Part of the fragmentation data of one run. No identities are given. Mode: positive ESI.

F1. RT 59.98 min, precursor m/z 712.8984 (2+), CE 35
292.1077 19, 420.3178 9, 543.2161 10, 676.9511 11, 682.4639 100, 694.7653 20, 704.6473 15, 743.4224 71, 744.6217 11, 892.3791 24, 911.5126 13, 1005.6413 23, 1133.6759 28, 1134.5427 20

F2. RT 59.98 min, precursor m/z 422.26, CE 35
255.1937 16, 258.0011 18, 279.1259 18, 311.1938 24, 321.2188 26, 335.1269 28, 337.2472 44, 346.1919 22, 351.2581 38, 369.0236 18, 387.0688 78, 391.0769 41, 404.3526 100, 405.1627 31

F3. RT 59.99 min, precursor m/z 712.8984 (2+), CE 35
420.1022 26, 480.2224 16, 515.3859 21, 598.7950 14, 669.3109 13, 676.8290 22, 682.5073 100, 743.6630 18, 810.4617 33, 815.2573 30, 1005.5215 21, 1133.3816 43, 1134.0375 37, 1220.7225 14

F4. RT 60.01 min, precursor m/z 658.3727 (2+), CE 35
420.2256 13, 556.5977 10, 573.3391 98, 574.2227 15, 641.1782 9, 649.9315 10, 743.4002 100, 744.5250 22, 783.4150 19, 896.6415 42, 897.4985 14, 1024.6543 45, 1025.5312 12, 1111.9583 12

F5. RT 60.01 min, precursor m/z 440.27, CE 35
171.1310 15, 210.7662 12, 269.2066 12, 308.7084 29, 350.2209 25, 369.2742 12, 381.2626 11, 395.2495 16, 400.7079 28, 404.8357 19, 412.0181 12, 422.2769 100, 423.0540 22, 431.7994 22

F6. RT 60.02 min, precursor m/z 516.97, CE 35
281.1094 29, 312.9838 13, 322.8559 16, 327.3696 21, 337.2804 22, 418.3254 20, 435.0763 14, 445.2172 19, 467.2099 13, 467.9846 11, 468.9470 23, 471.1099 26, 497.1730 26, 499.2519 100

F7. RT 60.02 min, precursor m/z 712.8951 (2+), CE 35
318.8934 56, 410.4129 25, 477.3510 33, 509.7920 42, 624.3433 38, 682.1319 47, 683.4860 21, 694.6130 100, 695.5762 32, 743.4057 44, 892.8449 35, 1005.5622 99, 1133.8895 54, 1220.6364 30

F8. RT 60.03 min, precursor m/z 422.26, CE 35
180.9376 16, 182.8317 17, 246.9895 21, 285.0287 25, 311.0940 29, 337.3907 23, 355.4267 27, 359.4008 15, 369.2221 26, 386.0902 26, 387.0537 100, 391.1817 31, 404.1792 81, 405.2526 70

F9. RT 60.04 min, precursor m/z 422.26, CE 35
253.1481 19, 275.1605 27, 339.0461 19, 341.2649 23, 351.1973 67, 353.3568 23, 369.2088 44, 376.0361 16, 381.1621 29, 386.2164 17, 387.0360 28, 391.2491 22, 404.3548 100, 405.3333 64

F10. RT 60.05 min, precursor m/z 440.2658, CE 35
222.8834 23, 352.1624 33, 365.6987 28, 373.4309 40, 375.1136 38, 376.0831 26, 379.9912 55, 382.1992 24, 386.8571 35, 394.1079 40, 395.3227 23, 421.3185 37, 422.2983 28, 423.1763 100

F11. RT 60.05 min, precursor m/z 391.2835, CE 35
136.9863 13, 148.9311 43, 149.9784 18, 166.9723 24, 223.0588 10, 261.1814 15, 262.0873 10, 279.9422 52, 343.2883 20, 357.1516 16, 360.0006 10, 361.0970 14, 374.1964 100, 375.0859 24

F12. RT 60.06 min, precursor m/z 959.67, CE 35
418.3091 50, 459.0081 34, 659.2856 16, 762.3476 49, 911.4499 76, 941.1424 100

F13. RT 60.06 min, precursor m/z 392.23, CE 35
148.9710 100, 160.8661 29, 168.0216 24, 261.0266 42, 272.3005 24, 279.1290 34, 280.1681 100, 297.2163 21, 343.1127 63, 355.8276 33, 357.1852 52, 360.8484 31, 374.2906 63, 375.0657 86

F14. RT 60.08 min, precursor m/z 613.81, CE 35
283.2576 19, 336.9465 12, 369.4320 27, 463.5067 54, 495.7209 27, 539.0070 100, 596.9963 14

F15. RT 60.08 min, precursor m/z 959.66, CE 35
650.0788 65, 805.3734 75, 849.5590 100, 912.1129 20

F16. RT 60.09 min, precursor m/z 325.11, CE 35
212.1375 3, 268.1612 100, 269.2925 27, 307.2604 6

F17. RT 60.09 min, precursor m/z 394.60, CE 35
185.0640 6, 197.1614 7, 228.0555 5, 244.7698 9, 267.7993 9, 281.3527 10, 309.1649 6, 334.2839 13, 348.3378 6, 352.3826 11, 358.3972 8, 359.0075 5, 376.2417 22, 377.3362 100

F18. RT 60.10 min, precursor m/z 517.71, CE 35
279.2209 86, 281.0928 32, 287.9450 45, 381.2515 85, 384.3203 31, 467.6794 70, 468.3950 50, 472.4792 58, 479.0617 41, 482.2517 85, 485.1519 73, 499.2545 100, 500.3107 38, 501.4874 55

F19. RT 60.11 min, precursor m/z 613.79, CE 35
220.1154 42, 313.0104 39, 420.9795 39, 432.9016 44, 457.2925 38, 466.0047 45, 477.0896 59, 481.3549 74, 523.5194 50, 559.8102 65, 567.7598 75, 574.0217 100, 582.9867 44, 596.6404 39

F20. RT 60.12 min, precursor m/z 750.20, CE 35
536.4311 9, 579.8270 51, 589.7300 32, 641.0383 100, 677.4332 44, 714.1937 4

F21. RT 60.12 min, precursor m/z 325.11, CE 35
181.2089 3, 193.2314 2, 212.0844 4, 227.1469 3, 237.1965 7, 249.0058 3, 251.1078 7, 268.1265 85, 269.1737 100, 276.8083 2, 279.1599 6, 288.1097 10, 289.0012 11, 307.2996 37

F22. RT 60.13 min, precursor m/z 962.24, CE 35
392.0790 46, 754.4649 37, 851.5740 100, 859.9002 28, 861.7013 83, 916.5602 66, 922.4716 72, 944.0463 81

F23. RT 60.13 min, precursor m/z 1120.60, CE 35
743.1011 82, 989.9856 81, 1074.7883 100, 1080.3149 35

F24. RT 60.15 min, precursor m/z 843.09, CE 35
287.2555 95, 307.3182 24, 324.8447 30, 419.4254 13, 623.4833 66, 735.4420 100, 743.9489 31, 799.6186 69, 815.5430 96

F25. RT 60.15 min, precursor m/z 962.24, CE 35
295.3277 8, 419.3370 16, 556.2366 6, 641.3317 7, 848.3711 6, 872.2946 24, 894.1277 32, 903.9468 12, 921.7958 7, 926.3849 14, 939.4186 32, 942.6733 100

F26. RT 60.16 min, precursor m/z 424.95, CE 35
112.9616 87, 213.0924 20, 283.0374 91, 299.2209 17, 325.0443 20, 335.1780 26, 359.1763 28, 365.3419 38, 375.2934 67, 378.2874 47, 379.4601 78, 386.3262 29, 407.4953 100, 409.0711 51

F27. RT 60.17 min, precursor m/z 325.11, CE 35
212.0917 2, 268.1367 100, 269.2184 26, 307.2057 6

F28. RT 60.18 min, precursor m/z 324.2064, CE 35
268.1810 100

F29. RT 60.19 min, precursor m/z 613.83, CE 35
191.8056 30, 321.3407 24, 396.7222 41, 483.1313 50, 569.6874 100, 570.6464 20, 575.2161 98, 578.0124 63, 595.1315 83, 597.7668 28

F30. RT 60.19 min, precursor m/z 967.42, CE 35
494.2010 100, 635.2001 40

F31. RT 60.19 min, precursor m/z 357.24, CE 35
187.2045 3, 239.1098 2, 287.1491 3, 297.3253 3, 311.3653 2, 315.7628 5, 321.3892 3, 322.1166 2, 339.2420 100, 340.1066 2

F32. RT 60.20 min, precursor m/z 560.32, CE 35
280.0860 21, 319.3308 29, 416.2870 54, 444.3106 75, 459.3901 20, 478.7472 100, 496.6589 23, 505.1928 28, 507.5770 65, 515.3295 47, 524.9627 47, 539.7723 61, 541.2648 48, 543.3032 36

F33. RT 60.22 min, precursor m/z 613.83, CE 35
313.0176 42, 321.2227 37, 422.9360 24, 440.3063 32, 456.3140 27, 470.5342 27, 506.1158 81, 553.4720 43, 554.5473 47, 558.8035 28, 568.8311 27, 576.7896 59, 595.0983 100, 596.3414 57

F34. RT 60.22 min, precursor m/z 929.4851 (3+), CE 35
806.5056 12, 991.2691 42, 1903.1262 30, 1923.7394 12, 1942.7556 21, 1949.8563 12, 1956.5920 24, 1964.4163 29, 1970.7444 100, 1972.5511 12, 1975.3507 46, 1981.0403 14, 1983.9470 32, 1998.9583 65

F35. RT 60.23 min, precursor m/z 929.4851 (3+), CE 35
1864.8943 100, 1908.4884 31, 1911.9147 53, 1914.7859 27, 1918.4480 18, 1924.6541 31, 1968.7561 23, 1971.7777 22, 1974.3444 24, 1977.3641 24, 1986.1941 62, 1987.0131 75, 1991.9285 32, 1995.1393 19

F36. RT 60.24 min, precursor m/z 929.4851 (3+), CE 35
873.5981 10, 1026.6527 11, 1897.0570 28, 1900.8451 61, 1914.7644 13, 1935.3912 25, 1955.9329 21, 1965.7072 27, 1970.5612 27, 1984.1859 100, 1990.6770 19, 1993.6942 9, 1994.7218 37, 1999.1052 17

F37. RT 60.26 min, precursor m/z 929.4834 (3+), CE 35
874.5042 8, 991.0625 13, 1026.6370 6, 1879.9086 41, 1892.8717 8, 1906.2878 16, 1942.7916 5, 1945.9591 6, 1959.2177 6, 1971.8030 13, 1974.7151 100, 1978.9056 15, 1982.6134 19, 1998.2439 10

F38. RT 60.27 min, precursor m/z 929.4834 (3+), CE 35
874.5383 6, 991.2147 4, 1026.5682 5, 1931.5592 6, 1932.5272 7, 1947.1130 4, 1955.5594 5, 1957.4791 7, 1959.7756 4, 1967.0618 24, 1980.8356 42, 1984.5040 7, 1992.5018 6, 1993.4368 100

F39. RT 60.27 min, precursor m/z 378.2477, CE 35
133.0493 18, 138.9303 14, 150.9423 37, 152.8542 12, 183.1775 20, 203.1716 13, 216.9228 17, 263.1031 24, 289.0071 28, 310.8847 25, 329.2004 34, 342.7476 71, 360.3566 80, 361.2447 100

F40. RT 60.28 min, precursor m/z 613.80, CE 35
309.8629 32, 344.3273 40, 389.2723 28, 403.1546 22, 408.4532 51, 411.1430 26, 441.9858 23, 483.9180 28, 493.1639 28, 522.8148 23, 567.4707 25, 574.9671 100, 576.4761 88, 595.3871 65

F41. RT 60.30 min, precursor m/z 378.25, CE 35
131.0726 9, 141.0085 9, 151.0445 14, 182.9246 11, 216.8330 10, 233.9860 11, 289.0802 47, 300.7753 14, 315.1139 12, 325.3905 9, 342.1968 22, 343.0973 38, 360.2492 100, 361.2055 65

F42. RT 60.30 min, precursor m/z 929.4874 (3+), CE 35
991.1053 10, 1913.4812 39, 1939.9187 18, 1956.9447 12, 1958.0575 24, 1960.8894 14, 1965.6764 79, 1966.4503 20, 1970.8964 11, 1989.6061 20, 1991.1384 14, 1992.6135 96, 1995.4589 100, 1996.3151 55

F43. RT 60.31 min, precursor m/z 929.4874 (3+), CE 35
991.2330 20, 1026.8097 31, 1898.3143 63, 1901.3341 30, 1925.5975 57, 1936.8289 55, 1962.9291 28, 1969.2512 27, 1974.7463 21, 1976.2357 20, 1980.6715 71, 1988.8640 28, 1991.2839 100, 1992.3964 22

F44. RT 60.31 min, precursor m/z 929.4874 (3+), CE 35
1836.7504 19, 1922.9818 25, 1941.1234 18, 1952.7098 35, 1955.5583 17, 1958.0657 13, 1965.8409 19, 1967.0110 100, 1968.6078 17, 1980.7218 25, 1983.7755 36, 1987.8566 65, 1996.9513 37, 1997.9304 12

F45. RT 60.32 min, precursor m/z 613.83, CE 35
309.0016 16, 349.0511 23, 352.3810 51, 386.8929 15, 495.0239 33, 505.8203 21, 522.5413 30, 565.1817 25, 567.3036 41, 570.6585 23, 579.2602 16, 595.3726 100, 601.9438 67, 605.7922 42

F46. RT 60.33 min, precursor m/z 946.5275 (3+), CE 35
757.1581 19, 898.7995 21, 907.6971 100, 1304.3663 51, 1377.5282 22, 1866.4465 44, 1897.0839 19, 1928.0070 87, 1938.2125 21, 1949.5255 53, 1958.2664 18, 1987.7839 67, 1989.3922 23, 1995.3083 18

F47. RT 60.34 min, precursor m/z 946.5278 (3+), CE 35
907.5276 65, 1199.2113 13, 1304.0758 33, 1828.0219 11, 1872.2771 16, 1913.8749 28, 1916.6042 14, 1930.5128 70, 1952.3470 100, 1963.5438 75, 1967.1176 10, 1971.5338 34, 1976.4054 11, 1986.7927 12

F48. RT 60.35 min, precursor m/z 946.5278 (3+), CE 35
907.5345 9, 1304.1105 8, 1863.4735 8, 1888.2014 26, 1898.9176 9, 1927.6915 9, 1941.3302 7, 1946.8571 10, 1963.5520 7, 1968.1603 11, 1983.0409 9, 1993.3685 100, 1995.5985 10, 1999.3088 19

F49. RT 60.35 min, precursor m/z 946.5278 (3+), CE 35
731.2498 15, 844.0200 20, 849.7817 20, 907.9322 100, 1048.8878 19, 1121.5210 16, 1151.9478 20, 1199.5975 35, 1304.6769 70, 1377.6055 15, 1922.1013 59, 1926.2019 28, 1964.1947 27, 1965.3386 40

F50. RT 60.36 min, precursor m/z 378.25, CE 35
151.0656 24, 197.0222 19, 210.9821 18, 217.1951 23, 287.9958 21, 289.0520 24, 310.1099 22, 311.1100 23, 328.9800 56, 342.1771 28, 343.1764 48, 346.9148 34, 360.3174 100, 361.3155 70

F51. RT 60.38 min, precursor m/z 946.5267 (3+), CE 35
843.7031 10, 907.5574 36, 1048.4973 9, 1151.5875 10, 1199.0426 26, 1217.2633 9, 1304.1034 26, 1377.5933 8, 1950.2804 67, 1972.8004 10, 1976.3141 8, 1988.2986 14, 1990.1473 100, 1996.0442 28

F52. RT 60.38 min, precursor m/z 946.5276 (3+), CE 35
731.1025 15, 844.0257 18, 872.4413 12, 898.5792 16, 907.6040 100, 997.6545 13, 1199.2271 29, 1199.8353 12, 1304.4482 52, 1332.4940 11, 1377.5100 18, 1905.9691 12, 1970.7875 22, 1981.0140 25

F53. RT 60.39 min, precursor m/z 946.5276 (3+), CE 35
1758.0519 11, 1802.4757 26, 1827.5021 18, 1830.0510 11, 1920.9735 40, 1924.0017 13, 1945.6810 100, 1949.2626 11, 1952.2756 15, 1963.9833 10, 1981.0555 59, 1982.3528 26, 1987.6752 18, 1999.1095 16

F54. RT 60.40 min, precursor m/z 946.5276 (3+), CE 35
731.2665 19, 844.4362 21, 870.0227 16, 889.0099 11, 907.8453 100, 1048.9187 12, 1199.6479 32, 1304.9828 44, 1964.8976 39, 1969.9594 12, 1973.0922 12, 1975.3992 38, 1997.7880 14, 1998.8347 15

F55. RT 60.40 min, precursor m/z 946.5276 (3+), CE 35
850.0026 17, 883.1652 13, 908.1107 100, 1199.8606 24, 1304.4835 19, 1305.1097 22, 1305.7411 15, 1893.3718 41, 1925.6041 17, 1934.2042 18, 1947.3883 15, 1980.0612 80, 1984.0865 14, 1987.1320 25

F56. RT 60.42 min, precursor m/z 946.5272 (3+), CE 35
843.7813 23, 869.6216 14, 907.4093 59, 957.3497 14, 1151.7161 14, 1199.2202 20, 1304.1223 37, 1377.5822 18, 1759.5974 15, 1892.6742 38, 1962.8713 33, 1971.3068 100, 1976.6564 13, 1997.1686 61

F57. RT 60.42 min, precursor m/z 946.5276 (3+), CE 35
844.3314 17, 898.4084 13, 907.5758 100, 970.7717 13, 1048.5596 12, 1151.8320 13, 1304.2382 31, 1332.6190 13, 1880.5573 18, 1963.3982 23, 1965.2249 27, 1982.9218 50, 1984.8199 12, 1998.7426 20

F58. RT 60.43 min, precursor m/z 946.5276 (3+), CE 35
907.5031 74, 1199.1201 31, 1304.1700 28, 1819.8541 49, 1942.1329 44, 1954.6517 24, 1956.2277 95, 1959.0944 48, 1971.0203 100, 1983.1683 44, 1984.7312 78, 1994.6234 90, 1995.4188 51, 1999.2555 23

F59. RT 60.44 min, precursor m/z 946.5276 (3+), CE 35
844.1288 9, 869.8766 9, 882.8945 14, 898.5546 8, 907.8381 100, 1048.9120 13, 1094.6088 9, 1199.3601 12, 1304.4832 25, 1305.2130 13, 1332.6478 13, 1377.7145 14, 1962.8733 18, 1999.1316 10

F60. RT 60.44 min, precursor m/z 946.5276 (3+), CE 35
844.2146 14, 850.0931 18, 908.0792 100, 1049.2976 21, 1112.7112 11, 1199.4219 13, 1200.0967 19, 1218.1161 17, 1304.5853 12, 1305.2848 40, 1333.0157 18, 1944.7660 28, 1980.7640 11, 1984.9608 25

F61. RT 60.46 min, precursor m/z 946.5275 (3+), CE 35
787.3954 12, 844.2305 17, 850.0624 18, 859.9236 11, 870.6651 13, 908.0948 100, 1200.0991 33, 1304.8892 40, 1305.6194 19, 1333.6400 21, 1361.5975 11, 1378.6010 22, 1967.7103 20, 1976.3322 24

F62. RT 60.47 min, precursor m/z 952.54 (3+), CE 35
1263.5725 7, 1884.0509 8, 1906.2336 9, 1921.1873 4, 1955.6102 5, 1957.4230 5, 1974.1278 13, 1978.2825 14, 1980.0193 9, 1986.0927 19, 1989.1448 11, 1993.8243 5, 1997.2527 25, 1999.1775 100

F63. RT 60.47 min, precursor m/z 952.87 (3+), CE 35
1796.6012 3, 1871.4078 5, 1879.3391 5, 1944.5270 4, 1963.0574 100, 1964.3588 3, 1965.8165 5, 1967.0743 6, 1973.7599 3, 1980.5778 13, 1981.6971 4, 1989.6200 4, 1995.6339 4, 1996.8624 13

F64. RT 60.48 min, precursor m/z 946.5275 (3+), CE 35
731.7375 34, 908.5072 100, 1200.7628 33, 1305.3475 39, 1306.1503 31, 1867.5989 30, 1882.4315 54, 1914.6974 28, 1958.9218 46, 1963.4427 32, 1977.0421 67, 1978.2042 33, 1986.7738 37, 1993.1715 47

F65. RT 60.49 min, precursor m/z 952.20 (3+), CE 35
1873.1881 100, 1905.5636 3, 1923.0344 9, 1938.1941 10, 1942.7893 14, 1944.0697 7, 1955.4977 13, 1958.1794 3, 1968.4706 12, 1970.2511 20, 1985.8807 6, 1986.5950 3, 1995.0717 6, 1998.2428 16

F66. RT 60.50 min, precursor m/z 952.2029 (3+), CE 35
1871.8279 27, 1896.7083 22, 1931.2054 100, 1939.7053 36, 1951.0055 21, 1952.1117 19, 1958.8738 12, 1960.2340 7, 1964.4493 11, 1974.8082 33, 1981.1312 10, 1985.6512 7, 1986.6505 14, 1999.0925 8

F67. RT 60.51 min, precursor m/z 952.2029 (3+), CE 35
1838.6902 31, 1887.2971 100, 1915.3253 14, 1918.7356 19, 1930.9280 19, 1938.0604 52, 1950.4114 48, 1959.0914 15, 1964.9877 22, 1966.8378 26, 1968.8059 21, 1985.8365 70, 1991.9358 32, 1996.0687 16

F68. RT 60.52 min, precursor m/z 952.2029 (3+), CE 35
1834.0167 8, 1907.2792 24, 1924.2502 13, 1957.5764 18, 1967.4924 39, 1969.2030 5, 1976.0870 34, 1976.9545 13, 1980.4832 100, 1981.4348 26, 1988.6754 8, 1991.7795 6, 1993.0250 14, 1998.6619 7

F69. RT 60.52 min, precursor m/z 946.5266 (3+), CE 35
874.1369 17, 908.2613 100, 908.9377 44, 1008.3122 19, 1200.3834 22, 1305.4771 32, 1915.4030 41, 1925.6300 33, 1944.6437 35, 1960.7250 67, 1969.7540 19, 1973.8251 31, 1991.2893 29, 1993.5885 39

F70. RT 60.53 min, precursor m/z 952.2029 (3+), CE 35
1807.6083 5, 1895.8788 4, 1903.6321 8, 1912.3114 8, 1923.6814 12, 1937.0129 9, 1951.1691 61, 1955.5448 5, 1966.4554 8, 1967.1298 9, 1984.0214 100, 1996.1780 17, 1997.3665 15, 1998.2909 15

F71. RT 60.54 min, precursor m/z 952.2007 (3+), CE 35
1884.4988 26, 1900.5491 16, 1905.2273 13, 1917.6356 18, 1920.1322 10, 1948.8469 78, 1951.2262 9, 1956.5043 100, 1977.7167 14, 1978.4832 30, 1989.8309 17, 1991.0507 50, 1999.0725 21, 1999.8718 12

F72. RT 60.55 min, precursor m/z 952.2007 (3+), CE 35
1919.1058 100, 1928.1185 10, 1952.6791 18, 1953.7413 10, 1964.3699 15, 1967.5281 36, 1970.5183 10, 1975.7816 19, 1982.6506 35, 1987.0011 13, 1991.7853 76, 1992.7903 22, 1994.0769 47, 1996.1317 7

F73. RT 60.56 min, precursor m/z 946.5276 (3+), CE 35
845.1100 18, 908.4528 100, 1200.6855 23, 1218.2697 15, 1305.4989 38, 1872.2249 11, 1911.3727 10, 1912.5593 41, 1972.2815 42, 1974.3776 19, 1977.6359 12, 1983.9967 37, 1994.7853 11, 1996.5182 13

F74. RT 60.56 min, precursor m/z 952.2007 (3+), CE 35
1826.1814 9, 1884.2123 15, 1945.5687 9, 1953.7203 20, 1969.7606 5, 1972.7164 100, 1978.2996 5, 1980.0487 11, 1983.7771 8, 1986.7507 63, 1988.8046 20, 1991.9207 10, 1992.6837 21, 1996.2430 81

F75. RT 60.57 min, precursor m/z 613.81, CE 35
293.2443 47, 416.7538 19, 425.2300 14, 494.9427 20, 515.0552 22, 524.1642 17, 549.3488 26, 560.4254 15, 567.2191 21, 583.4772 13, 593.3773 23, 595.3284 72, 596.5605 46, 605.0472 100

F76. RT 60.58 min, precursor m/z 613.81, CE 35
329.1954 12, 363.2486 24, 413.4951 42, 451.1042 30, 469.1629 14, 470.4264 47, 509.5501 12, 517.3514 12, 572.3904 41, 593.6638 51, 595.0432 100, 596.0981 23, 597.7175 28, 604.1157 13

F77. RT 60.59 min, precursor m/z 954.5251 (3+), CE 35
915.5228 16, 940.2906 23, 1835.5350 100, 1938.6010 57, 1940.9462 27, 1945.5023 29, 1950.1599 46, 1976.6464 21, 1977.3191 17, 1986.6897 21, 1988.5980 21, 1990.0162 19, 1990.7089 66, 1996.8284 15

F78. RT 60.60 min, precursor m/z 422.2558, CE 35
245.2704 17, 266.9174 14, 291.1241 13, 311.2856 20, 337.3105 19, 355.0186 23, 369.1781 29, 373.0423 14, 378.7744 14, 381.0096 14, 387.0356 100, 390.3141 12, 404.2098 43, 405.2036 24

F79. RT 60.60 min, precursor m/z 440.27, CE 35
157.1427 12, 217.1161 32, 225.0231 61, 241.1401 11, 295.2535 48, 305.2601 11, 314.3237 31, 365.8046 21, 387.2784 69, 391.2974 10, 394.2104 18, 403.7976 16, 405.1983 13, 422.9183 100

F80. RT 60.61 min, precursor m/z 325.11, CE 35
268.1691 100, 269.2028 36, 288.7661 3, 307.1219 9

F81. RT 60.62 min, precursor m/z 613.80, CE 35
461.0411 92, 596.0449 100

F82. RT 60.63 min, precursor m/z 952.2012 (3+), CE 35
1909.2317 36, 1917.4054 31, 1930.5277 42, 1944.3079 38, 1947.8806 49, 1950.1139 87, 1959.1882 89, 1967.8313 55, 1968.9935 27, 1973.0160 24, 1985.2341 100, 1986.6451 47, 1989.4192 33, 1994.5624 32

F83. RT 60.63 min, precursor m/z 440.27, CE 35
172.8803 14, 176.9901 15, 185.1048 9, 203.0522 27, 243.2907 14, 257.3133 17, 342.2159 18, 373.3287 18, 391.1466 25, 404.2803 10, 405.3177 21, 408.2964 23, 422.1155 100, 423.6576 23

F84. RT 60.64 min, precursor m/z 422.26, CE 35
143.0562 28, 174.0189 26, 199.1393 46, 255.0769 19, 261.1127 24, 269.2309 20, 331.2561 19, 337.3204 44, 351.3929 25, 355.3600 31, 381.1077 22, 386.8269 100, 391.2865 27, 405.2794 57

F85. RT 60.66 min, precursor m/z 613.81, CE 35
267.2000 61, 307.1494 44, 321.0516 58, 338.3007 85, 450.3489 73, 501.1838 43, 517.2014 68, 554.2913 100, 567.4594 44, 577.0496 45, 589.8987 94, 594.7833 82, 595.3931 66, 605.2304 73

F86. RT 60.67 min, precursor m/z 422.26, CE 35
181.0248 31, 292.8847 18, 320.0851 23, 336.9124 27, 344.3905 22, 345.0301 16, 355.2560 45, 359.1216 28, 369.2887 69, 373.2690 29, 381.0439 17, 386.4662 82, 391.2354 43, 404.2960 100

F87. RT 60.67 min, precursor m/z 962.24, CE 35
333.8110 26, 426.9499 22, 608.4170 67, 696.9061 31, 742.6390 44, 788.9053 12, 885.2636 100, 903.5078 34, 907.9568 31, 934.4088 53, 939.0474 34, 947.7261 96

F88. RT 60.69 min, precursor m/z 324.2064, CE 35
268.1102 100

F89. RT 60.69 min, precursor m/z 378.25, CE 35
137.0554 12, 151.0209 20, 152.9890 11, 194.8903 11, 196.1553 11, 204.9307 15, 247.9936 10, 288.1259 11, 289.0291 16, 317.9063 15, 325.0800 27, 343.2409 36, 360.1117 100, 361.1235 38

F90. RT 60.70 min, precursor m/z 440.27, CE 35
235.2303 13, 267.3191 31, 348.9064 31, 353.2087 13, 355.2507 18, 379.1378 18, 387.1615 44, 391.3094 42, 393.4567 40, 394.2191 36, 404.1120 18, 404.9442 19, 421.3689 28, 422.2525 100

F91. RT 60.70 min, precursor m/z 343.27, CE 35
215.1888 2, 242.9844 3, 255.0639 2, 292.1146 3, 302.1910 3, 307.2111 4, 325.2480 100, 326.2958 3

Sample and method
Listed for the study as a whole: food metagenome, blank sample
Mass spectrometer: LTQ-FT (Thermo Fisher Scientific)
Sample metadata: organism: food metagenome; food: Lactic acid bacteria beverages
Title: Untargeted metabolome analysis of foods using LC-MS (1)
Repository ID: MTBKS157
